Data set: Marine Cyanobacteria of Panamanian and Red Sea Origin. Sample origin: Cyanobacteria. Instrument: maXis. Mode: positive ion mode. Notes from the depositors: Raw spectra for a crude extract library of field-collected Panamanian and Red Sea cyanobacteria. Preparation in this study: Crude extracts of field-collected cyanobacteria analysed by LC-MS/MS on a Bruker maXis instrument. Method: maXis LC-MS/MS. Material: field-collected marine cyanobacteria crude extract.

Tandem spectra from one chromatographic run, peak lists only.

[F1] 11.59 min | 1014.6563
324.195 52
325.184 53
352.192 67
353.185 67
370.202 129
375.186 62
398.197 87
416.207 167
417.210 51
434.218 51
476.232 48
902.533 46
954.630 120
955.632 121
956.658 90
1010.675 52
1011.692 69
1014.645 999

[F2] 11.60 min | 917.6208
275.136 149
296.164 229
303.116 298
314.174 251
321.131 233
332.180 161
360.175 157
378.190 330
420.199 222
747.504 160
856.600 152
857.598 161
858.598 157
860.573 213
913.636 312
914.597 744
915.616 952
917.615 999

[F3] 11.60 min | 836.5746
231.096 64
249.111 103
254.100 71
259.097 81
277.106 407
278.109 131
295.115 294
337.124 80
468.295 90
538.369 122
539.370 76
580.420 65
753.561 78
773.513 65
832.575 182
833.539 462
834.560 999
836.563 199

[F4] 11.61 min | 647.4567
167.070 27
177.054 20
195.063 44
213.076 202
214.078 26
305.170 17
365.193 36
423.198 56
425.213 29
477.317 51
478.325 19
535.323 180
536.326 54
537.339 80
538.343 45
589.440 63
590.446 18
647.449 999

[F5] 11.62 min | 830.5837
242.155 32
259.095 35
270.147 29
277.107 109
288.158 47
295.117 102
316.156 37
334.166 155
335.167 35
337.130 38
352.174 38
658.424 45
659.432 28
718.452 33
770.551 121
771.555 65
828.557 126
830.575 999

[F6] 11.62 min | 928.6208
298.180 29
326.173 78
327.177 41
344.183 83
354.173 59
372.182 150
373.185 29
390.191 144
391.198 32
408.207 32
756.458 47
808.566 37
809.571 35
816.482 25
868.590 134
869.599 94
925.650 67
928.611 999

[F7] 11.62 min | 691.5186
279.141 26
304.168 41
353.244 26
381.923 44
391.260 53
392.265 26
411.269 74
412.274 42
413.255 25
521.397 82
650.490 66
687.480 53
687.544 26
688.373 38
688.474 34
688.534 45
689.495 120
691.510 999

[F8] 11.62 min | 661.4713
205.082 62
233.073 50
251.089 64
266.078 44
269.101 67
308.145 44
309.208 54
377.199 69
395.204 46
437.220 62
477.322 144
507.336 56
549.342 81
550.350 69
658.501 122
659.487 58
659.510 80
661.467 999

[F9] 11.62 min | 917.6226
195.091 159
275.126 149
303.127 179
314.173 205
316.189 129
321.132 205
354.165 138
372.182 135
378.191 190
747.498 277
748.501 189
856.590 168
857.603 132
860.564 183
913.648 246
914.596 504
915.623 999
917.612 654

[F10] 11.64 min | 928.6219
326.176 89
327.177 27
344.187 100
345.186 39
354.173 44
372.182 148
373.187 33
390.192 148
408.202 29
756.468 33
757.473 26
808.572 25
816.488 33
868.591 126
869.601 79
870.613 33
925.654 41
928.615 999

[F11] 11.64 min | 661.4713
251.089 54
265.061 45
269.102 101
291.195 40
308.153 42
377.201 49
378.194 37
477.318 56
478.329 58
489.319 120
490.321 65
507.331 78
549.343 84
550.342 75
658.501 66
659.466 82
659.508 68
661.464 999

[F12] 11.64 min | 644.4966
167.070 134
185.081 109
193.051 116
195.067 211
211.063 135
213.075 386
279.158 121
343.209 115
391.283 549
392.287 155
423.198 741
424.204 123
455.336 190
535.327 999
536.332 308
537.342 140
589.445 109
591.393 107
